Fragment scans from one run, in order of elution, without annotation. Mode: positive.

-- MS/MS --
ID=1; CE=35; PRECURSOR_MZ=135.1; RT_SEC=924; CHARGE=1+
# m/z	Int. (%)
89.0	100
107.0	4
116.9	14

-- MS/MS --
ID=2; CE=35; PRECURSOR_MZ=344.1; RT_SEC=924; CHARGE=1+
# m/z	Int. (%)
129.1	12
147.0	26
180.2	13
182.2	13
240.7	13
242.9	18
261.2	13
282.3	21
287.3	18
291.1	36
298.2	39
299.3	16
300.2	16
308.1	16
309.0	23
320.3	27
321.4	24
325.4	37
326.2	100
327.2	16
329.1	18
334.9	37

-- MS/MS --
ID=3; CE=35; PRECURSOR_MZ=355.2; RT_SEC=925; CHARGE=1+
# m/z	Int. (%)
182.0	40
337.1	100
338.1	11

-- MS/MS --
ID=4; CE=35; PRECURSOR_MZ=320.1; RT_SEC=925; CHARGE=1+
# m/z	Int. (%)
102.1	4
120.1	18
156.1	22
173.1	22
200.2	5
217.1	100
233.2	6
235.2	24
276.2	14
277.2	6
283.2	9
284.2	19
301.3	7
302.2	16

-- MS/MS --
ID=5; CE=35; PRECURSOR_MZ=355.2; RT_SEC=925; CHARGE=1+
# m/z	Int. (%)
182.1	35
183.1	33
320.2	6
337.5	59
338.2	100

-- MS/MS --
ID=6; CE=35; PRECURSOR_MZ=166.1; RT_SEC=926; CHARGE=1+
# m/z	Int. (%)
120.1	100

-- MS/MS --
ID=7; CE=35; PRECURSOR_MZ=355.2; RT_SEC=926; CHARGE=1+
# m/z	Int. (%)
165.1	5
182.1	6
183.1	42
321.2	8
338.3	33
339.2	100

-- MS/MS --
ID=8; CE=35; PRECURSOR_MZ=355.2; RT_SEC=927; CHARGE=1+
# m/z	Int. (%)
182.0	40
337.1	100
338.1	14

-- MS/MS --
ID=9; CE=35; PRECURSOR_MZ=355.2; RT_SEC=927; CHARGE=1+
# m/z	Int. (%)
182.1	30
183.1	30
320.2	6
337.6	57
338.2	100

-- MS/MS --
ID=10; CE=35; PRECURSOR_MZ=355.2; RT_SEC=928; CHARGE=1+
# m/z	Int. (%)
182.1	5
183.1	45
321.2	7
338.5	45
339.2	100

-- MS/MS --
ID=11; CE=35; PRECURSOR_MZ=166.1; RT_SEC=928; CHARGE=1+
# m/z	Int. (%)
120.1	100
149.1	5

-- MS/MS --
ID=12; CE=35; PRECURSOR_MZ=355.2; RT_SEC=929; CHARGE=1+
# m/z	Int. (%)
182.0	36
337.1	100
338.1	10

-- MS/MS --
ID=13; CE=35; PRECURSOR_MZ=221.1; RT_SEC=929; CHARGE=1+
# m/z	Int. (%)
91.0	36
117.0	5
175.1	41
185.1	28
203.2	100

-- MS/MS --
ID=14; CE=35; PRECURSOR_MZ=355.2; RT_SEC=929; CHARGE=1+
# m/z	Int. (%)
182.0	21
183.1	20
320.1	4
337.2	16
338.1	100

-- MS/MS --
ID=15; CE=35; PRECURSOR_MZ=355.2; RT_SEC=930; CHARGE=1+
# m/z	Int. (%)
183.1	37
321.2	5
338.5	36
339.2	100

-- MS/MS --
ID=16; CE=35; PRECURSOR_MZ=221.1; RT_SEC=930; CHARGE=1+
# m/z	Int. (%)
90.0	30
91.0	36
116.0	5
117.1	5
174.2	5
175.1	28
176.1	8
184.2	23
185.2	28
199.7	4
202.1	69
203.2	100
204.2	10

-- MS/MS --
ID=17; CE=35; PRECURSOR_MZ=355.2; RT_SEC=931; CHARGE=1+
# m/z	Int. (%)
182.0	32
337.1	100

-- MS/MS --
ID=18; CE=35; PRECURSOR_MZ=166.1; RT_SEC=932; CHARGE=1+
# m/z	Int. (%)
120.1	100
149.0	5

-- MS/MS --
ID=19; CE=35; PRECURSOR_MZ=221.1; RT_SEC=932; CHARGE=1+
# m/z	Int. (%)
90.0	35
91.1	40
116.0	5
117.0	5
174.1	5
175.2	29
176.1	9
184.1	27
185.2	30
202.2	82
203.1	100
204.2	12

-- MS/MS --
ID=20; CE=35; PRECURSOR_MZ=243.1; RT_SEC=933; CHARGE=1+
# m/z	Int. (%)
113.0	31
153.1	37
225.2	100

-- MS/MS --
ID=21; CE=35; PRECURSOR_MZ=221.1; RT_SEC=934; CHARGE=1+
# m/z	Int. (%)
90.0	34
91.1	41
116.0	6
117.0	8
174.2	4
175.1	44
176.2	13
184.1	25
185.1	37
199.5	4
202.2	93
203.2	100
204.2	14

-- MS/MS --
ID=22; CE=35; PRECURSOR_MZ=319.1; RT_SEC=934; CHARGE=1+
# m/z	Int. (%)
157.1	100
185.0	11
197.2	5
204.2	4
217.2	4
237.4	4
238.5	4
258.3	7
259.1	5
260.3	8
261.1	4
273.0	60
274.3	5
276.2	16
278.3	4
283.1	14
287.0	16
289.2	10
291.1	16
301.1	61
302.3	14
310.1	6

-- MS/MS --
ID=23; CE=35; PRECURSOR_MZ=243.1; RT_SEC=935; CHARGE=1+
# m/z	Int. (%)
113.0	31
153.0	31
225.1	100

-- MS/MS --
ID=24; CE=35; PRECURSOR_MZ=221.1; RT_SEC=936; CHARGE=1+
# m/z	Int. (%)
90.0	30
91.1	39
116.1	4
117.1	6
174.3	5
175.2	73
176.1	24
184.1	23
185.1	30
199.7	5
202.2	75
203.2	100
204.2	14

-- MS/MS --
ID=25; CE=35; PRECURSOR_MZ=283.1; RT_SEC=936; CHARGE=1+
# m/z	Int. (%)
135.1	5
237.1	100

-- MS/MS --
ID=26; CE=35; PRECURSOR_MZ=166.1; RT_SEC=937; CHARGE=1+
# m/z	Int. (%)
120.0	100
149.1	5

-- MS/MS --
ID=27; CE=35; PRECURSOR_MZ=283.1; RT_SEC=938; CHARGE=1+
# m/z	Int. (%)
135.1	7
177.0	4
236.2	30
237.2	100
238.2	13

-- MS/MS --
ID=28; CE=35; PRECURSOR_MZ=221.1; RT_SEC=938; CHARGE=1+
# m/z	Int. (%)
91.0	15
175.1	100
185.1	12
203.1	56
204.2	5

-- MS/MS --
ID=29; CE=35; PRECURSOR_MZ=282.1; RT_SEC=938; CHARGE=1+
# m/z	Int. (%)
134.1	5
235.4	14
236.2	100
237.2	6

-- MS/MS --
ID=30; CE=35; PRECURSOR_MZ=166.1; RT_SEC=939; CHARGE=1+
# m/z	Int. (%)
120.0	100
149.1	5

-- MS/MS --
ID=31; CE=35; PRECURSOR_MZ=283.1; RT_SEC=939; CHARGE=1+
# m/z	Int. (%)
135.1	8
177.2	4
236.3	35
237.2	100
238.2	14

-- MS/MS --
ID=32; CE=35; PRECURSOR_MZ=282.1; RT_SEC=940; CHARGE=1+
# m/z	Int. (%)
134.1	5
235.4	10
236.3	100
237.2	6

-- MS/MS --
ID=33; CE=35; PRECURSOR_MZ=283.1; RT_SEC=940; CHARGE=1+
# m/z	Int. (%)
237.4	14
238.2	100

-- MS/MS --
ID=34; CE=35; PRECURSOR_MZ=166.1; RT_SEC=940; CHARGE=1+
# m/z	Int. (%)
120.0	100
149.1	5

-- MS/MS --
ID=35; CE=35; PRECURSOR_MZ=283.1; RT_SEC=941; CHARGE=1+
# m/z	Int. (%)
135.2	7
236.2	28
237.2	100
238.2	12

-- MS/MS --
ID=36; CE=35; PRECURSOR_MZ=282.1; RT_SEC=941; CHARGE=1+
# m/z	Int. (%)
134.2	5
235.5	10
236.2	100
237.2	7

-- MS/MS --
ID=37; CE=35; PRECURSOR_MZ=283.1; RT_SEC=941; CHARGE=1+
# m/z	Int. (%)
237.4	17
238.2	100

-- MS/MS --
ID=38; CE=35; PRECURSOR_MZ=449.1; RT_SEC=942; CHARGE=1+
# m/z	Int. (%)
143.0	100
405.4	5
430.4	5
431.2	11

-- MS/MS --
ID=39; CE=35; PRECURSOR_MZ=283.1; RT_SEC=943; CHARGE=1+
# m/z	Int. (%)
135.0	8
177.1	4
236.3	35
237.2	100
238.2	15

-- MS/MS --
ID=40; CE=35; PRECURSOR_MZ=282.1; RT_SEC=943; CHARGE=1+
# m/z	Int. (%)
134.1	7
235.4	10
236.2	100
237.2	8

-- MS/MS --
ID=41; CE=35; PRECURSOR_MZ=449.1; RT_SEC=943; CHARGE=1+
# m/z	Int. (%)
143.0	100
273.1	4
327.2	4
403.2	7
405.4	8
413.1	4
430.5	4
431.3	15

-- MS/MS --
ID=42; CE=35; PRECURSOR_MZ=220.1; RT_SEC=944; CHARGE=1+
# m/z	Int. (%)
175.1	65
203.0	100

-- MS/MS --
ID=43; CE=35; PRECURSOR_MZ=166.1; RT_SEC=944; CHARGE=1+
# m/z	Int. (%)
120.0	100
149.1	6

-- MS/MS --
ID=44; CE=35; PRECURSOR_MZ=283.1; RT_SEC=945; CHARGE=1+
# m/z	Int. (%)
135.1	8
236.2	29
237.2	100
238.2	14
265.2	6

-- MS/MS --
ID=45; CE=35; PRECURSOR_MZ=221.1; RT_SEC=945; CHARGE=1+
# m/z	Int. (%)
175.1	45
203.0	100

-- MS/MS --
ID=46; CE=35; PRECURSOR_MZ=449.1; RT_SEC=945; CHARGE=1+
# m/z	Int. (%)
143.1	100
255.1	4
273.1	6
301.2	6
318.5	9
319.2	6
327.1	7
347.1	5
387.2	5
403.3	10
405.3	25
417.1	5
430.1	9
431.1	34
439.6	4
440.4	6

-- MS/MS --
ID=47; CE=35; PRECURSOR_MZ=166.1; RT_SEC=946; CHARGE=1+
# m/z	Int. (%)
120.1	100
149.0	4

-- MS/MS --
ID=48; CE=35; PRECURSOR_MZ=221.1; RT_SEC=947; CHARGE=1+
# m/z	Int. (%)
174.1	10
175.1	37
176.2	9
202.2	85
203.1	100
204.2	9

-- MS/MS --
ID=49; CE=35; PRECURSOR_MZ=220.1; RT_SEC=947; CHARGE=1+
# m/z	Int. (%)
174.1	11
202.0	100

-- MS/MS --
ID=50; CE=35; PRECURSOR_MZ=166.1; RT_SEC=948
# m/z	Int. (%)
120.1	100

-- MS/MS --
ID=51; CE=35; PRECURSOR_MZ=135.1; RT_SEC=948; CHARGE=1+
# m/z	Int. (%)
89.0	100
117.0	14

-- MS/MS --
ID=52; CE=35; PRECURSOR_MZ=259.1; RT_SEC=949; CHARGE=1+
# m/z	Int. (%)
128.9	9
147.0	24
199.2	8
201.1	9
202.2	17
203.1	100
204.2	8
213.2	12
214.1	31
215.1	38
216.0	8
217.3	15
218.0	20
228.9	11
230.0	92
231.3	27
237.2	8
240.0	45
241.0	54
242.1	17
245.3	13
249.3	9

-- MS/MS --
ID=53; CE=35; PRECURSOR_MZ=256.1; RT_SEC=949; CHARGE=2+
# m/z	Int. (%)
200.1	19
228.1	100
335.1	9
394.9	9

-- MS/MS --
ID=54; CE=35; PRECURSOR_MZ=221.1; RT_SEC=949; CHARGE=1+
# m/z	Int. (%)
175.1	28
203.1	100

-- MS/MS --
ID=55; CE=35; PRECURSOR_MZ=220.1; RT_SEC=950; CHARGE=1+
# m/z	Int. (%)
174.1	10
202.1	100

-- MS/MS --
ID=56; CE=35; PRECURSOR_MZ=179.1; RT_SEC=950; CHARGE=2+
# m/z	Int. (%)
107.0	10
130.5	6
133.1	7
151.0	14
158.5	100
161.1	25
167.2	62

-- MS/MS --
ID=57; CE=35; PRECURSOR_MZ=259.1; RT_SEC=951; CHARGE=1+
# m/z	Int. (%)
143.0	7
147.1	11
196.1	11
202.1	15
203.1	100
204.1	8
212.1	5
213.1	10
214.2	12
215.1	12
216.2	5
217.1	8
218.0	14
223.1	5
229.2	10
230.2	55
231.2	11
232.2	8
239.6	5
240.2	13
241.1	32
242.1	12

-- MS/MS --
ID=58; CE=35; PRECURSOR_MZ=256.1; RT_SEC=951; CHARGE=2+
# m/z	Int. (%)
200.1	18
228.1	100
335.1	10
394.7	11

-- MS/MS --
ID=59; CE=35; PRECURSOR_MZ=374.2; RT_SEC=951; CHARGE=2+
# m/z	Int. (%)
200.1	6
228.1	19
256.2	100
335.0	4

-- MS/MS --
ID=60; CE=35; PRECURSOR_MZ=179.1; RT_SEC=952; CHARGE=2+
# m/z	Int. (%)
107.2	12
130.6	6
133.0	11
137.1	5
151.0	20
158.5	100
161.1	31
166.8	10
167.4	58

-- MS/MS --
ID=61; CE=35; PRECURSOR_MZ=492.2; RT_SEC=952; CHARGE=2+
# m/z	Int. (%)
256.1	9
374.2	100
474.2	5

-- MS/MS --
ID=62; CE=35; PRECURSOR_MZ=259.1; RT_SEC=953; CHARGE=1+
# m/z	Int. (%)
129.1	12
147.0	20
196.0	11
197.1	16
202.0	11
203.2	100
204.2	13
212.0	13
213.1	15
214.1	16
215.1	14
216.2	8
217.0	19
218.0	11
228.7	8
229.9	85
230.9	29
232.1	14
240.1	45
241.2	45
242.1	23
243.1	14

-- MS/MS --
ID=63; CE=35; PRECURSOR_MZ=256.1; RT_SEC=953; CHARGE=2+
# m/z	Int. (%)
200.0	21
228.1	100
335.2	10
394.9	8

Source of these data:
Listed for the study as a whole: Medicago truncatula, blank sample
Mass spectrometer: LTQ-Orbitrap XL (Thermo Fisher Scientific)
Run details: organism: Medicago truncatula; tissue: shoot; treatment: 15N-labeled; cultivar: Jemalong A17
Title: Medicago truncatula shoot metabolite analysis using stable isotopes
